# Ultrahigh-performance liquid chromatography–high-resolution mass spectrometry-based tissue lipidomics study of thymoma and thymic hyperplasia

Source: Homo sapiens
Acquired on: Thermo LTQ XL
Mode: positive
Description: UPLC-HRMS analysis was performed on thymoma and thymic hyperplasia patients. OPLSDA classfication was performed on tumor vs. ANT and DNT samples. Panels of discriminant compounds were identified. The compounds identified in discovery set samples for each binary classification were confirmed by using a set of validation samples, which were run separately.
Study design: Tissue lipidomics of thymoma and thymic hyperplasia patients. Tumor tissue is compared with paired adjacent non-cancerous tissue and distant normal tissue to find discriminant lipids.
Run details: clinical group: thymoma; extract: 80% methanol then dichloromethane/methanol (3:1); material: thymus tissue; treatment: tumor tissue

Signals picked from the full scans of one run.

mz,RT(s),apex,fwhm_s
102.127,13,2.9e5,5
102.127,22,3.0e5,8
137.045,29,2.8e5,4
104.106,30,7.9e7,4
105.110,30,4.1e6,4
162.112,30,4.1e6,5
204.123,30,2.0e6,6
132.101,30,9.7e5,3
126.021,30,8.6e5,7
321.199,30,3.8e5,3
105.110,31,4.0e6,6
102.127,31,2.0e6,4
116.070,31,6.2e5,3
237.160,31,4.2e5,4
158.964,31,2.1e5,5
181.097,31,2.0e5,5
143.048,31,1.5e5,7
104.106,32,7.8e7,4
174.938,32,2.1e6,6
112.895,32,6.4e5,4
478.832,32,2.0e5,5
162.148,32,1.9e5,5
365.155,32,1.8e5,5
277.104,32,1.5e5,5
321.130,32,1.5e5,5
190.912,33,4.4e6,6
105.110,33,3.9e6,3
137.045,33,1.3e6,5
175.001,33,9.6e5,6
342.860,33,8.3e5,4
148.060,33,7.8e5,5
326.886,33,4.6e5,4
163.977,33,4.4e5,5
123.055,33,2.5e5,3
170.032,33,2.5e5,6
494.806,33,1.8e5,4
104.106,34,6.6e7,3
188.176,34,2.6e6,3
132.101,34,2.1e6,5
100.075,34,1.4e6,3
132.076,34,1.2e6,8
201.933,34,3.8e5,3
290.211,34,3.4e5,3
275.211,34,2.3e5,5
130.158,34,2.1e5,4
287.244,35,5.1e6,9
132.101,35,2.1e6,7
116.070,35,8.2e5,9
122.924,35,7.7e5,4
118.086,35,6.0e5,10
218.211,35,4.8e5,5
147.076,35,2.3e5,8
274.873,35,1.7e5,5
425.136,35,1.0e7,5
811.310,35,2.0e6,4
490.279,35,1.8e6,4
100.075,35,1.7e6,7
166.086,35,3.9e5,7
123.055,35,3.8e5,4
148.060,36,1.0e6,8
246.243,36,7.4e5,4
290.268,36,2.0e5,5
189.179,36,1.9e5,5
404.207,37,5.4e6,5
839.342,37,3.5e6,4
518.310,37,3.0e6,10
387.180,37,7.0e5,5
453.167,38,1.3e7,7
867.372,38,2.8e6,5
274.254,38,1.5e5,6
432.238,39,1.4e7,6
415.211,39,1.9e6,5
362.326,39,8.0e5,5
274.274,40,7.7e7,7
318.300,40,5.5e6,6
688.478,40,3.0e6,4
230.248,41,1.4e6,6
644.449,41,2.1e5,5
460.268,42,2.0e6,9
162.112,42,1.3e6,3
274.269,42,1.0e6,4
316.284,42,2.2e5,5
274.258,42,1.6e5,6
188.175,42,1.6e6,7
286.310,42,4.6e5,5
104.106,43,1.6e7,8
105.109,43,8.4e5,6
256.263,43,2.4e5,4
104.106,44,1.5e7,5
272.259,44,1.5e6,5
100.075,44,8.1e5,7
148.060,44,5.9e5,4
390.357,44,3.7e5,4
346.331,45,2.0e6,5
302.305,46,4.6e6,5
500.276,46,1.9e6,4
162.112,46,1.6e6,8
638.328,46,2.5e5,4
204.123,47,5.4e5,8
334.214,47,5.1e5,4
341.315,47,3.4e5,4
298.274,47,2.6e5,7
336.229,47,1.9e5,4
280.263,47,1.8e5,5
296.258,48,1.4e6,4
444.331,48,6.6e5,4
509.286,48,3.7e5,4
488.357,48,3.4e5,4
564.246,48,2.1e5,4
526.292,49,6.6e6,5
368.425,49,4.5e6,5
400.305,49,6.3e5,4
465.260,49,5.6e5,5
582.294,49,3.4e5,4
568.338,49,3.2e5,4
421.234,49,3.1e5,5
468.307,49,2.0e5,4
544.339,50,1.0e7,6
494.324,50,1.5e6,6
540.247,50,1.1e6,5
1027.577,50,5.9e5,4
1045.623,50,4.7e5,4
356.279,50,3.2e5,5
502.315,50,2.5e5,4
502.269,50,1.8e5,7
524.273,50,1.7e5,4
502.292,51,4.6e7,7
520.338,51,1.0e7,6
1003.580,51,7.3e6,5
570.353,51,6.5e5,6
1021.623,51,6.0e5,5
111.510,51,4.3e5,5
111.622,51,2.1e5,4
452.276,51,1.9e5,6
1029.593,52,2.1e6,5
300.289,52,7.6e5,5
979.576,52,5.4e5,5
374.362,52,3.0e5,5
528.307,53,9.3e6,7
478.292,53,4.0e6,7
330.336,53,1.6e6,5
1047.637,53,3.2e5,4
400.377,53,1.5e5,4
546.354,54,7.9e6,5
1005.590,54,1.5e6,6
504.306,55,1.1e7,7
104.106,55,1.6e6,4
356.352,55,6.0e5,4
1031.606,55,4.4e5,6
524.297,55,2.9e5,5
997.622,55,2.5e5,5
400.341,55,2.4e5,4
1023.637,55,1.8e5,6
572.369,56,9.5e5,5
1033.622,57,3.2e5,4
999.638,57,2.5e5,4
496.339,58,3.0e7,6
530.322,58,1.6e7,6
1025.655,58,8.0e5,4
534.293,58,5.6e5,5
991.669,58,4.0e5,4
1059.638,58,3.8e5,4
522.354,58,1.5e7,6
1017.684,58,2.5e5,4
1051.668,58,2.2e5,5
983.607,58,2.1e5,5
560.309,58,1.8e5,5
454.292,59,3.7e6,7
1009.623,59,4.0e5,4
975.638,59,2.9e5,5
480.308,60,1.2e7,6
104.106,60,1.4e6,3
534.449,60,4.1e5,4
548.369,61,1.0e6,5
959.607,61,1.9e5,5
402.393,62,2.3e5,4
506.323,63,1.1e6,6
358.368,64,2.1e6,5
188.175,64,3.6e5,9
280.263,65,3.6e6,7
559.518,65,2.0e6,6
297.290,65,6.2e5,7
318.219,65,2.9e5,5
510.354,65,1.9e5,5
104.106,66,2.7e6,7
482.359,66,8.6e5,6
132.101,66,2.1e5,22
618.359,66,1.7e5,5
601.333,66,1.6e5,6
532.338,66,1.0e6,7
508.375,66,9.8e5,6
408.293,66,8.8e5,6
526.312,66,5.8e5,6
428.373,66,5.5e5,6
438.297,66,3.9e5,6
100.075,67,2.4e5,22
104.106,68,1.9e6,6
102.127,68,1.7e5,9
432.237,69,3.2e5,8
460.268,69,2.1e5,5
354.311,70,2.3e5,6
511.518,71,1.9e5,4
256.263,72,5.8e5,6
453.166,72,2.0e5,14
537.534,73,7.3e5,6
508.338,73,3.9e5,11
524.370,74,7.7e6,7
104.106,74,2.6e6,4
275.277,74,3.6e5,19
1047.731,74,1.6e5,6
550.386,75,6.5e5,6
132.076,75,1.8e5,9
563.550,76,1.1e7,7
282.279,76,7.9e6,9
104.106,76,2.5e6,7
299.305,76,1.2e6,10
320.234,76,9.7e5,8
304.260,78,7.5e5,9
148.060,78,2.6e5,22
482.323,79,4.1e6,8
104.106,79,1.7e6,5
625.532,79,3.1e5,5
585.531,79,2.6e5,8
344.261,79,5.9e6,7
370.277,81,1.2e6,6
104.106,82,1.3e6,5
104.106,84,1.3e6,6
558.435,87,2.2e5,6
510.390,88,2.8e5,8
102.127,88,1.8e5,4
426.466,89,1.8e5,6
466.328,91,4.0e5,8
102.127,92,2.1e5,5
104.106,98,4.7e5,10
184.073,98,1.8e5,15
102.127,99,2.4e5,12
567.581,106,9.4e5,7
284.294,107,9.4e5,9
593.597,108,2.2e6,8
332.292,108,2.6e5,7
619.613,109,3.3e6,7
310.310,109,2.6e6,9
327.336,109,4.6e5,9
391.283,112,1.8e5,11
456.440,113,1.1e6,8
372.292,120,1.4e6,8
368.425,124,3.5e5,9
102.127,129,2.3e5,10
184.073,130,2.0e5,12
934.640,135,3.2e5,9
962.671,135,2.2e5,9
431.178,136,7.1e5,9
102.127,137,2.5e5,4
184.073,142,1.8e5,43
102.127,143,2.5e5,14
102.127,150,2.6e5,10
102.127,157,2.7e5,20
675.676,176,1.9e6,9
338.341,176,1.4e6,10
649.660,176,6.6e5,9
355.368,176,2.0e5,10
312.326,176,1.5e5,10
484.471,177,9.0e5,20
102.127,182,2.2e5,5
102.127,190,2.7e5,7
670.467,191,5.3e5,10
642.435,191,2.4e5,10
102.127,201,2.8e5,7
102.127,207,2.8e5,5
102.127,209,2.8e5,10
102.127,215,2.8e5,10
102.127,223,2.6e5,8
102.127,225,2.9e5,5
102.127,228,2.9e5,13
102.127,237,2.8e5,11
102.127,239,2.7e5,7
698.499,240,5.9e5,10
670.467,240,3.1e5,9
102.127,244,2.9e5,7
102.127,247,2.9e5,13
556.528,249,4.6e5,9
512.502,266,1.1e7,10
538.518,272,1.1e6,10
102.127,272,3.1e5,8
102.127,275,3.0e5,7
804.553,277,3.5e5,14
102.127,280,2.8e5,8
698.499,281,5.2e5,8
670.467,281,2.9e5,8
102.127,284,2.8e5,5
102.127,286,2.9e5,8
854.568,290,1.7e5,6
102.127,293,2.7e5,10
548.517,294,1.6e5,8
675.543,298,2.6e6,11
102.127,300,2.5e5,7
701.559,308,4.5e6,11
728.521,308,2.4e5,10
754.538,310,6.8e5,10
830.569,312,1.5e6,12
788.543,312,3.8e5,8
795.563,313,1.6e5,13
102.127,318,2.2e5,6
726.530,319,2.8e5,7
698.499,320,2.9e5,7
790.559,321,3.7e5,6
1153.720,321,3.1e5,5
102.127,322,3.2e5,6
730.539,325,4.5e6,12
782.561,325,4.4e5,10
856.585,326,8.8e5,8
704.522,326,3.8e5,26
102.127,326,3.1e5,4
788.522,331,2.2e5,9
806.570,333,2.3e7,11
177.033,334,2.3e5,18
832.584,335,1.5e6,11
237.091,335,3.4e5,16
369.351,335,2.0e5,11
780.554,338,4.5e6,11
756.555,340,9.6e6,24
102.127,341,2.2e5,4
689.559,343,2.8e6,10
876.559,348,6.1e5,11
782.570,349,3.2e7,12
902.576,353,2.0e6,12
832.585,354,4.3e6,12
768.554,356,5.3e5,10
764.523,357,1.9e6,11
858.598,358,1.5e5,10
540.534,359,5.5e6,10
852.558,361,2.8e5,10
102.127,362,2.1e5,9
794.567,363,2.3e5,10
536.164,364,6.0e5,12
718.537,364,3.1e5,16
719.569,366,9.9e5,10
878.575,369,5.7e5,8
240.268,369,3.0e5,9
756.554,370,7.7e6,12
744.554,372,2.0e6,13
1194.817,373,5.1e5,8
808.585,374,1.6e7,13
730.539,374,1.3e6,14
740.523,375,1.7e6,13
806.571,376,6.5e6,12
790.538,380,2.0e5,11
832.584,383,3.5e6,11
770.570,383,9.1e5,12
858.600,383,8.6e5,11
792.590,385,1.0e6,10
102.127,386,1.8e5,20
878.575,388,4.7e5,8
555.544,388,3.0e5,6
510.487,389,1.4e6,8
703.607,397,3.0e5,9
706.538,398,5.2e6,13
703.576,398,3.7e7,15
834.601,400,1.6e6,11
703.597,400,2.6e5,5
703.555,402,2.9e5,4
536.503,403,2.4e6,10
766.537,403,3.9e5,10
764.522,405,3.3e5,9
862.622,406,3.1e5,9
782.522,407,1.6e5,11
782.570,408,5.1e7,13
729.590,410,2.0e5,11
782.597,412,3.3e5,11
808.555,412,1.6e5,4
790.535,415,2.4e5,11
808.585,415,2.9e7,12
732.527,416,1.6e5,10
732.554,418,2.4e7,20
834.600,423,2.1e6,18
758.593,425,5.3e5,16
168.573,425,2.0e5,4
758.631,426,1.8e5,13
758.498,426,1.7e5,14
758.508,427,1.7e5,16
758.570,429,7.9e7,18
759.539,429,2.4e5,11
168.462,429,2.3e5,9
168.573,429,2.2e5,5
759.599,429,2.2e5,16
700.571,438,9.4e5,11
736.584,438,1.6e5,12
784.611,439,2.6e5,16
784.558,440,3.1e5,15
784.620,440,2.7e5,14
740.523,442,3.5e6,12
792.585,444,1.9e5,13
705.590,445,3.9e6,12
818.603,445,6.1e5,10
766.539,447,7.7e6,12
792.551,448,3.7e5,10
798.597,449,1.5e5,10
860.614,451,5.9e5,9
524.502,452,4.5e5,8
808.584,453,1.9e6,16
